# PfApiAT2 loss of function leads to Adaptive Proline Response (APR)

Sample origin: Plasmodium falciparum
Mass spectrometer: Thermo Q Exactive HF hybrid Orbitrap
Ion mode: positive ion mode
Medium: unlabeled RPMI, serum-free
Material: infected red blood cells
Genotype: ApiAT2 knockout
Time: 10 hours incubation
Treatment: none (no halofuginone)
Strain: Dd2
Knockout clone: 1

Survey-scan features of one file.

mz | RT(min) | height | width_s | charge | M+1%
130.159 | 4.62 | 1.5e7 | 4 | - | -
108.081 | 4.62 | 4.3e6 | 7 | - | -
334.310 | 4.67 | 3.9e8 | 11 | 1 | 24
186.221 | 4.72 | 6.3e8 | 11 | 1 | 12
202.216 | 4.72 | 1.6e7 | 10 | 1 | 15
134.045 | 4.73 | 4.8e6 | 1 | - | -
158.027 | 4.75 | 6.7e6 | 21 | - | -
284.331 | 4.78 | 1.2e8 | 7 | 1 | 20
131.162 | 4.78 | 3.8e6 | 6 | - | -
130.159 | 4.80 | 4.2e7 | 7 | 1 | 0
288.289 | 4.80 | 1.8e7 | 6 | 1 | 18
159.040 | 4.80 | 4.6e6 | 4 | - | -
134.045 | 4.81 | 2.9e7 | 6 | - | -
177.050 | 4.81 | 1.7e7 | 6 | 1 | 5
258.279 | 4.81 | 9.2e6 | 7 | 1 | 17
150.055 | 4.85 | 1.5e7 | 7 | - | -
168.065 | 4.85 | 1.4e7 | 8 | - | -
74.096 | 4.85 | 9.6e6 | 1 | 1 | 5
108.081 | 4.87 | 7.0e6 | 9 | 1 | 8
137.045 | 4.91 | 1.4e8 | 3 | 1 | 7
158.027 | 4.92 | 5.4e6 | 3 | - | -
577.518 | 4.95 | 4.4e7 | 3 | 1 | 39
603.534 | 4.95 | 4.0e7 | 3 | 1 | 44
601.518 | 4.95 | 2.0e7 | 3 | 1 | 42
575.503 | 4.95 | 1.6e7 | 3 | 1 | 40
605.550 | 4.95 | 1.2e7 | 3 | 1 | 40
599.503 | 4.95 | 1.0e7 | 3 | 1 | 45
792.573 | 4.95 | 4.6e6 | 3 | 1 | 48
573.487 | 4.95 | 4.0e6 | 3 | 1 | 41
627.533 | 4.95 | 3.9e6 | 4 | 1 | 50
625.517 | 4.95 | 6.8e6 | 3 | 1 | 43
74.096 | 4.98 | 1.6e7 | 2 | - | -
74.096 | 4.99 | 1.9e7 | 1 | - | -
616.175 | 5.00 | 3.7e7 | 6 | 1 | 40
158.027 | 5.03 | 5.4e6 | 5 | - | -
697.209 | 5.04 | 8.2e6 | 6 | 1 | 43
186.221 | 5.05 | 8.7e6 | 8 | 1 | 13
158.027 | 5.06 | 5.2e6 | 1 | - | -
74.096 | 5.08 | 1.9e7 | 4 | 1 | 4
74.096 | 5.10 | 1.8e7 | 1 | - | -
158.027 | 5.14 | 5.7e6 | 5 | - | -
74.096 | 5.19 | 1.5e7 | 5 | - | -
158.027 | 5.20 | 5.6e6 | 2 | - | -
74.096 | 5.23 | 1.3e7 | 2 | - | -
158.027 | 5.23 | 5.5e6 | 2 | - | -
74.096 | 5.27 | 1.3e7 | 1 | 1 | 5
74.096 | 5.30 | 1.3e7 | 3 | - | -
158.027 | 5.32 | 5.3e6 | 3 | - | -
74.096 | 5.33 | 1.1e7 | 2 | - | -
74.096 | 5.34 | 1.1e7 | 3 | - | -
158.027 | 5.34 | 5.5e6 | 2 | - | -
158.027 | 5.37 | 5.2e6 | 3 | - | -
74.096 | 5.39 | 9.3e6 | 1 | - | -
74.096 | 5.42 | 9.2e6 | 1 | - | -
158.027 | 5.42 | 5.3e6 | 6 | - | -
74.096 | 5.42 | 7.6e6 | 1 | - | -
776.556 | 5.44 | 5.2e6 | 3 | 1 | 51
778.572 | 5.46 | 4.5e6 | 4 | 1 | 49
752.556 | 5.46 | 1.4e7 | 4 | 1 | 45
750.541 | 5.46 | 7.4e6 | 4 | 1 | 45
780.587 | 5.46 | 3.8e6 | 4 | 1 | 47
152.056 | 5.48 | 1.5e7 | 2 | - | -
724.526 | 5.49 | 5.2e6 | 3 | 1 | 45
792.551 | 5.51 | 4.6e6 | 4 | 1 | 47
768.551 | 5.51 | 1.5e7 | 4 | 1 | 45
794.567 | 5.51 | 7.3e6 | 3 | 1 | 49
158.027 | 5.52 | 4.1e6 | 3 | - | -
152.056 | 5.53 | 1.9e7 | 5 | 1 | 0
766.535 | 5.53 | 1.5e7 | 4 | 1 | 47
764.520 | 5.53 | 6.3e6 | 3 | - | -
740.521 | 5.55 | 1.6e7 | 3 | 1 | 44
738.505 | 5.55 | 8.8e6 | 3 | 1 | 45
744.552 | 5.58 | 1.9e7 | 4 | 1 | 44
742.536 | 5.58 | 1.4e7 | 3 | 1 | 44
746.567 | 5.58 | 8.2e6 | 3 | 1 | 42
718.536 | 5.62 | 2.9e7 | 4 | 1 | 44
716.520 | 5.62 | 2.1e7 | 4 | 1 | 41
334.310 | 5.63 | 1.1e8 | 4 | 1 | 25
714.505 | 5.63 | 1.2e7 | 3 | 1 | 41
158.027 | 5.64 | 4.9e6 | 5 | - | -
690.505 | 5.65 | 7.3e6 | 3 | 1 | 42
332.330 | 5.66 | 1.7e7 | 4 | 1 | 25
74.096 | 5.68 | 6.4e6 | 4 | 1 | 4
616.175 | 5.69 | 6.0e6 | 9 | 1 | 38
307.216 | 5.70 | 5.6e6 | 5 | - | -
304.299 | 5.71 | 1.6e7 | 5 | 1 | 23
202.216 | 5.71 | 6.7e6 | 5 | 1 | 15
336.316 | 5.74 | 6.6e6 | 5 | - | -
732.552 | 5.74 | 4.0e6 | 3 | 1 | 42
334.310 | 5.75 | 2.3e8 | 5 | 1 | 24
300.289 | 5.75 | 6.9e6 | 6 | - | -
186.221 | 5.77 | 2.8e8 | 7 | 1 | 13
368.424 | 5.78 | 7.6e6 | 4 | 1 | 27
74.096 | 5.79 | 6.8e6 | 3 | - | -
158.027 | 5.80 | 5.7e6 | 11 | - | -
358.367 | 5.82 | 2.3e7 | 5 | 1 | 24
74.096 | 5.83 | 8.7e6 | 4 | - | -
288.289 | 5.84 | 9.6e6 | 11 | 1 | 17
242.284 | 5.86 | 8.6e6 | 4 | 1 | 19
284.331 | 5.87 | 6.1e7 | 12 | 1 | 21
258.279 | 5.87 | 9.5e6 | 5 | - | -
202.216 | 5.87 | 8.7e6 | 7 | 1 | 14
330.336 | 5.87 | 5.0e6 | 5 | - | -
200.237 | 5.87 | 6.3e6 | 5 | 1 | 13
198.127 | 5.89 | 5.4e7 | 6 | 1 | 15
74.096 | 5.89 | 8.6e6 | 3 | - | -
144.982 | 5.90 | 7.4e6 | 2 | - | -
144.982 | 5.91 | 8.6e6 | 2 | 1 | 6
186.221 | 5.93 | 3.2e8 | 7 | 1 | 13
214.253 | 5.94 | 2.8e7 | 5 | 1 | 15
230.247 | 5.94 | 1.6e7 | 4 | 1 | 15
158.027 | 5.94 | 6.0e6 | 54 | - | -
130.159 | 5.98 | 3.7e7 | 9 | - | -
74.096 | 6.01 | 9.4e6 | 2 | - | -
131.162 | 6.01 | 6.9e6 | 1 | - | -
131.162 | 6.04 | 1.3e7 | 5 | - | -
130.159 | 6.06 | 1.5e8 | 7 | - | -
74.096 | 6.07 | 1.0e7 | 6 | - | -
228.268 | 6.09 | 4.5e7 | 4 | 1 | 16
144.982 | 6.09 | 4.1e6 | 2 | - | -
144.982 | 6.13 | 8.0e6 | 2 | 1 | 4
112.051 | 6.14 | 7.4e6 | 5 | - | -
144.982 | 6.15 | 8.0e6 | 1 | - | -
74.096 | 6.19 | 1.3e7 | 5 | - | -
144.982 | 6.19 | 5.0e6 | 6 | - | -
369.383 | 6.19 | 4.4e6 | 3 | 1 | 22
74.096 | 6.24 | 1.3e7 | 2 | 1 | 5
74.096 | 6.30 | 1.4e7 | 1 | - | -
74.096 | 6.34 | 1.6e7 | 3 | - | -
130.159 | 6.35 | 1.1e7 | 3 | 1 | 0
74.096 | 6.38 | 1.5e7 | 2 | 1 | 5
130.159 | 6.38 | 8.9e6 | 10 | - | -
74.096 | 6.40 | 1.5e7 | 1 | - | -
74.096 | 6.43 | 1.6e7 | 1 | - | -
74.096 | 6.48 | 1.7e7 | 1 | 1 | 4
124.087 | 6.50 | 6.2e6 | 11 | - | -
74.096 | 6.50 | 1.7e7 | 5 | 1 | 5
74.096 | 6.59 | 6.2e6 | 3 | - | -
782.567 | 6.63 | 4.6e7 | 3 | 1 | 47
74.096 | 6.63 | 4.3e6 | 3 | - | -
780.552 | 6.64 | 1.9e7 | 3 | 1 | 49
428.372 | 6.66 | 3.8e6 | 3 | 1 | 30
788.613 | 6.67 | 1.1e8 | 4 | 1 | 45
786.598 | 6.67 | 9.1e7 | 4 | 1 | 47
87.399 | 6.67 | 4.2e6 | 4 | - | -
784.582 | 6.68 | 3.9e7 | 5 | 1 | 48
87.623 | 6.68 | 4.9e6 | 4 | - | -
772.582 | 6.71 | 3.9e6 | 5 | 1 | 48
774.598 | 6.71 | 1.3e7 | 5 | 1 | 46
84.507 | 6.72 | 3.8e6 | 2 | - | -
84.508 | 6.72 | 9.9e6 | 2 | - | -
84.508 | 6.72 | 1.2e7 | 1 | - | -
760.582 | 6.73 | 2.8e8 | 5 | 1 | 46
84.619 | 6.73 | 6.5e6 | 5 | - | -
758.567 | 6.74 | 6.2e7 | 5 | 1 | 46
756.551 | 6.76 | 1.5e7 | 5 | 1 | 54
746.568 | 6.77 | 2.2e7 | 3 | 1 | 48
744.552 | 6.77 | 3.9e6 | 3 | 1 | 39
748.581 | 6.78 | 5.7e6 | 4 | 1 | 38
734.567 | 6.79 | 1.0e8 | 3 | 1 | 42
732.552 | 6.79 | 6.4e7 | 3 | 1 | 44
730.537 | 6.79 | 9.9e6 | 3 | 1 | 46
81.617 | 6.79 | 4.7e6 | 3 | - | -
720.552 | 6.80 | 1.9e7 | 3 | 1 | 40
718.537 | 6.80 | 4.4e6 | 3 | 1 | 41
728.520 | 6.80 | 4.4e6 | 3 | 1 | 46
166.086 | 6.80 | 3.8e6 | 1 | - | -
706.536 | 6.82 | 5.2e7 | 2 | 1 | 42
74.096 | 6.82 | 1.0e7 | 2 | - | -
704.521 | 6.82 | 9.3e6 | 2 | 1 | 44
74.096 | 6.84 | 1.2e7 | 1 | - | -
128.131 | 6.84 | 7.4e6 | 1 | - | -
74.096 | 6.85 | 1.7e7 | 2 | 1 | 4
120.081 | 6.85 | 8.1e6 | 4 | 1 | 9
166.086 | 6.85 | 1.7e7 | 4 | 1 | 10
174.136 | 6.87 | 3.2e7 | 4 | 1 | 9
128.131 | 6.87 | 1.0e7 | 3 | 1 | 8
74.096 | 6.89 | 2.2e7 | 1 | - | -
130.159 | 6.89 | 4.1e6 | 3 | - | -
334.310 | 6.89 | 8.9e6 | 16 | 1 | 25
74.096 | 6.90 | 2.5e7 | 1 | - | -
74.096 | 6.91 | 2.4e7 | 1 | 1 | 0
74.096 | 6.93 | 2.7e7 | 1 | 1 | 0
158.027 | 6.93 | 5.3e6 | 15 | 1 | 7
186.221 | 6.93 | 4.4e7 | 16 | 1 | 13
138.127 | 6.93 | 1.8e7 | 5 | 1 | 10
74.096 | 6.94 | 2.8e7 | 2 | 1 | 4
130.159 | 6.94 | 4.4e6 | 3 | 1 | 8
146.165 | 6.95 | 1.5e7 | 10 | - | -
182.081 | 6.95 | 6.6e6 | 4 | 1 | 10
130.159 | 6.96 | 4.0e6 | 2 | - | -
74.096 | 6.98 | 2.6e7 | 2 | - | -
343.295 | 6.98 | 4.4e6 | 4 | 1 | 20
74.096 | 7.00 | 2.6e7 | 2 | - | -
74.096 | 7.03 | 2.2e7 | 3 | - | -
132.102 | 7.05 | 6.7e6 | 1 | - | -
74.096 | 7.06 | 1.5e7 | 2 | - | -
86.096 | 7.06 | 4.7e6 | 1 | - | -
132.102 | 7.07 | 1.6e7 | 1 | - | -
86.096 | 7.08 | 8.9e6 | 1 | 1 | 6
785.651 | 7.10 | 4.4e6 | 4 | 1 | 53
132.102 | 7.11 | 4.9e7 | 4 | 1 | 6
86.096 | 7.11 | 2.0e7 | 3 | 1 | 5
74.096 | 7.14 | 2.4e7 | 1 | 1 | 5
74.096 | 7.14 | 3.9e7 | 3 | 1 | 0
86.096 | 7.15 | 5.8e6 | 2 | - | -
158.027 | 7.15 | 4.4e6 | 3 | - | -
74.096 | 7.18 | 4.4e7 | 1 | 1 | 5
158.027 | 7.18 | 4.7e6 | 3 | - | -
146.165 | 7.19 | 8.6e6 | 8 | 1 | 1
74.096 | 7.19 | 4.9e7 | 5 | 1 | 5
731.604 | 7.23 | 4.5e6 | 4 | 1 | 44
729.589 | 7.24 | 3.9e6 | 4 | 1 | 47
132.102 | 7.24 | 2.0e7 | 3 | 1 | 0
86.096 | 7.24 | 8.9e6 | 2 | 1 | 5
158.027 | 7.24 | 4.8e6 | 3 | - | -
74.096 | 7.26 | 2.0e7 | 5 | - | -
158.027 | 7.27 | 4.5e6 | 2 | - | -
703.573 | 7.30 | 6.2e7 | 4 | 1 | 43
90.977 | 7.30 | 4.5e6 | 1 | - | -
725.555 | 7.31 | 1.4e7 | 5 | 1 | 43
793.542 | 7.31 | 4.1e6 | 4 | 1 | 43
701.557 | 7.32 | 5.3e6 | 4 | 1 | 42
158.027 | 7.32 | 4.5e6 | 3 | - | -
90.977 | 7.33 | 1.9e7 | 2 | - | -
90.977 | 7.35 | 5.2e7 | 1 | - | -
269.125 | 7.37 | 4.2e6 | 3 | 1 | 14
634.874 | 7.39 | 1.2e7 | 7 | 1 | 12
430.913 | 7.39 | 4.1e7 | 7 | 1 | 7
362.925 | 7.39 | 3.7e7 | 7 | 1 | 6
498.900 | 7.39 | 2.1e7 | 7 | 1 | 8
566.887 | 7.39 | 1.6e7 | 7 | 1 | 9
702.861 | 7.39 | 1.0e7 | 7 | 1 | 11
770.848 | 7.39 | 9.1e6 | 6 | 1 | 13
226.951 | 7.39 | 2.6e8 | 7 | 1 | 3
90.977 | 7.39 | 1.3e8 | 3 | 1 | 1
158.964 | 7.39 | 8.8e7 | 7 | 1 | 2
294.938 | 7.39 | 1.2e7 | 7 | 1 | 5
236.071 | 7.41 | 6.5e6 | 8 | - | -
90.977 | 7.43 | 1.0e8 | 5 | - | -
102.128 | 7.47 | 2.0e7 | 1 | - | -
74.096 | 7.47 | 1.3e7 | 2 | - | -
90.977 | 7.49 | 3.4e7 | 1 | - | -
102.128 | 7.50 | 4.2e7 | 3 | 1 | 7
74.096 | 7.50 | 1.7e7 | 1 | 1 | 5
90.977 | 7.51 | 2.0e7 | 2 | - | -
158.027 | 7.52 | 4.9e6 | 5 | - | -
90.977 | 7.53 | 1.3e7 | 4 | - | -
74.096 | 7.54 | 2.1e7 | 2 | - | -
126.136 | 7.54 | 5.1e6 | 1 | - | -
72.081 | 7.55 | 6.1e6 | 2 | - | -
162.050 | 7.55 | 7.6e6 | 3 | 1 | 6
118.086 | 7.55 | 7.1e6 | 4 | 1 | 6
170.100 | 7.55 | 6.2e6 | 2 | - | -
80.131 | 7.56 | 4.6e6 | 1 | 1 | 5
170.100 | 7.57 | 6.7e6 | 1 | 1 | 5
72.081 | 7.57 | 5.2e6 | 1 | 1 | 5
74.096 | 7.57 | 2.3e7 | 2 | - | -
126.137 | 7.57 | 9.7e6 | 2 | 1 | 6
80.131 | 7.58 | 5.0e6 | 2 | 1 | 4
146.165 | 7.58 | 4.1e6 | 4 | 1 | 7
74.096 | 7.60 | 2.7e7 | 3 | - | -
164.930 | 7.60 | 8.0e6 | 6 | - | -
334.310 | 7.60 | 6.7e6 | 34 | 1 | 23
130.159 | 7.60 | 4.0e6 | 2 | - | -
142.948 | 7.61 | 1.0e7 | 5 | - | -
189.123 | 7.63 | 4.2e6 | 3 | 1 | 9
130.159 | 7.64 | 4.1e6 | 3 | - | -
74.096 | 7.64 | 2.8e7 | 2 | - | -
104.071 | 7.67 | 9.2e6 | 3 | 1 | 4
196.878 | 7.68 | 4.5e6 | 2 | - | -
148.060 | 7.68 | 4.1e6 | 1 | - | -
148.060 | 7.70 | 6.4e6 | 1 | - | -
174.896 | 7.70 | 5.0e6 | 9 | - | -
212.852 | 7.71 | 1.0e7 | 7 | - | -
274.873 | 7.71 | 7.7e6 | 7 | 1 | 4
148.060 | 7.72 | 1.1e7 | 1 | - | -
122.925 | 7.73 | 7.1e7 | 5 | 1 | 1
206.886 | 7.73 | 2.9e7 | 4 | - | -
290.846 | 7.73 | 2.6e7 | 4 | 1 | 3
208.884 | 7.73 | 6.3e6 | 4 | 1 | 2
148.060 | 7.74 | 2.2e7 | 3 | 1 | 5
223.972 | 7.74 | 1.5e7 | 3 | 1 | 5
261.927 | 7.74 | 1.1e7 | 3 | 1 | 5
130.050 | 7.74 | 6.9e6 | 3 | 1 | 6
345.888 | 7.74 | 6.5e6 | 3 | - | -
74.096 | 7.76 | 1.2e7 | 1 | - | -
74.096 | 7.78 | 1.8e7 | 2 | - | -
74.096 | 7.78 | 1.6e7 | 1 | - | -
215.139 | 7.80 | 7.2e6 | 3 | 1 | 10
74.096 | 7.82 | 2.0e7 | 1 | - | -
74.096 | 7.85 | 2.3e7 | 1 | - | -
74.096 | 7.86 | 2.6e7 | 4 | - | -
255.097 | 7.87 | 4.6e6 | 4 | 1 | 11
175.107 | 7.87 | 4.6e6 | 2 | 1 | 8
123.055 | 7.87 | 4.1e6 | 4 | 1 | 7
175.107 | 7.88 | 5.0e6 | 2 | 1 | 8
74.096 | 7.89 | 2.6e7 | 2 | - | -
74.096 | 7.90 | 2.6e7 | 1 | 1 | 5
130.159 | 7.90 | 4.1e6 | 5 | 1 | 9
74.096 | 7.92 | 2.8e7 | 2 | 1 | 4
348.069 | 7.92 | 6.6e6 | 7 | 1 | 11
74.096 | 7.96 | 2.3e7 | 2 | - | -
308.090 | 8.00 | 8.8e6 | 3 | 1 | 11
315.017 | 8.00 | 7.2e6 | 3 | 1 | 8
299.043 | 8.00 | 8.2e6 | 3 | 1 | 9
132.065 | 8.00 | 4.6e6 | 1 | - | -
277.061 | 8.02 | 1.2e8 | 6 | 1 | 8
298.154 | 8.02 | 8.2e6 | 2 | 1 | 7
132.065 | 8.03 | 6.6e6 | 3 | 1 | 7
239.105 | 8.05 | 7.7e8 | 4 | - | -
261.087 | 8.05 | 9.0e7 | 6 | 1 | 9
499.186 | 8.05 | 3.7e7 | 4 | - | -
241.101 | 8.05 | 3.3e7 | 4 | - | -
515.160 | 8.05 | 2.6e7 | 4 | - | -
241.109 | 8.05 | 5.2e6 | 4 | 1 | 7
477.204 | 8.06 | 8.6e7 | 3 | 1 | 19
240.109 | 8.06 | 6.2e7 | 4 | - | -
737.284 | 8.06 | 1.4e7 | 3 | 1 | 28
500.189 | 8.06 | 6.8e6 | 4 | - | -
516.163 | 8.06 | 5.0e6 | 3 | - | -
74.096 | 8.08 | 8.3e6 | 1 | - | -
133.061 | 8.08 | 5.6e6 | 3 | 1 | 6
368.184 | 8.09 | 1.8e7 | 3 | 1 | 15
133.061 | 8.09 | 6.2e6 | 1 | 1 | 5
74.096 | 8.10 | 1.2e7 | 1 | - | -
283.069 | 8.11 | 7.9e6 | 3 | 1 | 8
84.081 | 8.11 | 5.6e6 | 1 | 1 | 7
299.043 | 8.11 | 7.5e6 | 3 | 1 | 10
133.061 | 8.12 | 4.8e6 | 3 | - | -
131.089 | 8.12 | 1.4e7 | 3 | 1 | 3
152.068 | 8.12 | 6.0e6 | 2 | - | -
130.086 | 8.13 | 2.0e8 | 4 | 1 | 0
84.081 | 8.13 | 6.5e6 | 2 | - | -
174.050 | 8.13 | 6.8e6 | 2 | 1 | 6
231.097 | 8.15 | 2.5e7 | 4 | 1 | 10
74.096 | 8.16 | 1.6e7 | 2 | - | -
245.113 | 8.17 | 4.6e7 | 3 | 1 | 11
267.094 | 8.17 | 6.8e6 | 3 | 1 | 10
147.076 | 8.17 | 2.6e7 | 2 | 1 | 6
117.074 | 8.17 | 4.5e6 | 1 | - | -
74.096 | 8.18 | 1.9e7 | 2 | 1 | 5
169.058 | 8.18 | 9.1e6 | 5 | 1 | 6
130.050 | 8.19 | 2.1e7 | 4 | 1 | 5
70.065 | 8.19 | 1.4e7 | 2 | - | -
185.032 | 8.19 | 7.5e6 | 5 | 1 | 5
70.065 | 8.22 | 4.7e7 | 1 | - | -
116.066 | 8.22 | 4.0e6 | 2 | - | -
124.087 | 8.23 | 6.9e6 | 2 | - | -
117.074 | 8.25 | 4.5e7 | 1 | 1 | 3
116.071 | 8.25 | 8.2e8 | 5 | 1 | 0
70.065 | 8.25 | 7.7e7 | 1 | 1 | 4
117.074 | 8.25 | 4.7e7 | 3 | 1 | 3
138.052 | 8.25 | 1.4e7 | 3 | - | -
297.079 | 8.25 | 7.0e6 | 3 | 1 | 10
176.008 | 8.26 | 6.2e6 | 4 | 1 | 6
160.034 | 8.26 | 3.1e7 | 4 | 1 | 6
74.096 | 8.30 | 1.5e7 | 3 | - | -
104.107 | 8.31 | 1.0e7 | 1 | - | -
187.107 | 8.32 | 1.5e8 | 3 | 1 | 9
209.089 | 8.32 | 8.7e6 | 4 | - | -
104.107 | 8.33 | 2.6e7 | 1 | 1 | 9
247.166 | 8.35 | 1.6e8 | 7 | 1 | 12
124.087 | 8.35 | 3.6e7 | 8 | 1 | 7
74.096 | 8.35 | 2.3e7 | 2 | 1 | 5
104.107 | 8.36 | 1.2e8 | 2 | - | -
74.096 | 8.37 | 2.3e7 | 2 | - | -
104.107 | 8.41 | 6.0e8 | 1 | - | -
104.107 | 8.43 | 7.0e8 | 4 | 1 | 6
74.096 | 8.44 | 1.5e7 | 1 | - | -
132.077 | 8.44 | 2.9e7 | 2 | - | -
124.087 | 8.45 | 8.8e6 | 2 | - | -
217.118 | 8.45 | 7.6e6 | 3 | 1 | 11
132.077 | 8.46 | 3.4e7 | 2 | 1 | 4
105.110 | 8.46 | 3.1e7 | 2 | - | -
74.096 | 8.46 | 2.4e7 | 2 | - | -
74.096 | 8.49 | 2.8e7 | 1 | - | -
130.159 | 8.49 | 4.5e6 | 2 | - | -
104.107 | 8.50 | 9.2e7 | 2 | - | -
160.133 | 8.51 | 3.2e7 | 4 | 1 | 0
74.096 | 8.51 | 2.9e7 | 1 | - | -
130.159 | 8.52 | 4.8e6 | 2 | - | -
130.159 | 8.54 | 4.9e6 | 1 | - | -
160.097 | 8.56 | 6.7e6 | 4 | 1 | 7
130.159 | 8.59 | 5.3e6 | 4 | - | -
74.096 | 8.60 | 3.2e7 | 2 | - | -
74.096 | 8.62 | 3.2e7 | 1 | 1 | 4
74.096 | 8.63 | 3.1e7 | 2 | 1 | 0
130.159 | 8.65 | 5.6e6 | 1 | - | -
74.096 | 8.66 | 3.2e7 | 1 | - | -
128.019 | 8.69 | 1.1e7 | 2 | - | -
74.096 | 8.70 | 3.4e7 | 3 | - | -
104.107 | 8.70 | 4.0e6 | 3 | - | -
210.196 | 8.72 | 7.2e6 | 4 | 1 | 12
151.035 | 8.73 | 2.8e7 | 6 | 1 | 4
128.019 | 8.74 | 2.0e7 | 3 | 1 | 13
110.009 | 8.74 | 1.5e7 | 4 | 1 | 13
241.999 | 8.74 | 4.8e6 | 4 | 1 | 26
130.159 | 8.76 | 5.3e6 | 1 | - | -
74.096 | 8.78 | 2.8e7 | 1 | - | -
